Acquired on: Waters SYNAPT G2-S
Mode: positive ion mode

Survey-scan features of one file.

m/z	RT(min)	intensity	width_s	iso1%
109.064	3.75	8.8e2	45	-
237.147	3.75	4.5e2	28	-
353.157	3.75	4.2e2	28	-
156.890	3.75	3.9e2	40	-
461.139	3.83	1.1e3	15	-
138.963	3.83	6.4e2	136	-
286.919	3.83	5.8e2	40	-
227.883	3.83	4.8e2	32	-
199.180	3.83	4.3e2	20	-
227.124	3.89	2.4e3	32	-
211.131	3.89	8.2e2	20	-
141.958	3.89	7.2e2	80	-
325.107	3.89	4.9e2	32	-
485.116	3.95	2.2e3	12	-
263.124	3.95	1.7e3	20	-
455.185	3.95	9.4e2	76	-
222.959	3.95	5.2e2	113	-
270.906	3.95	3.2e2	57	-
286.199	4.03	2.2e3	40	-
397.145	4.03	1.6e3	60	-
283.099	4.03	1.4e3	28	-
182.057	4.03	9.1e2	60	-
193.131	4.03	4.2e2	28	-
235.094	4.09	1.8e3	17	-
413.137	4.09	7.9e2	28	-
150.914	4.09	5.1e2	129	-
471.181	4.09	3.8e2	25	-
223.131	4.17	2.2e3	28	-
175.075	4.17	2.2e3	12	-
159.116	4.17	2.2e3	17	-
351.139	4.17	2.1e3	24	-
151.112	4.17	2.1e3	24	-
131.085	4.17	2.0e3	33	-
145.101	4.17	1.9e3	17	-
128.062	4.17	1.7e3	37	-
132.081	4.17	1.6e3	25	-
297.100	4.17	1.4e3	32	-
175.147	4.17	1.4e3	40	-
179.064	4.17	1.3e3	28	-
217.085	4.17	1.3e3	28	-
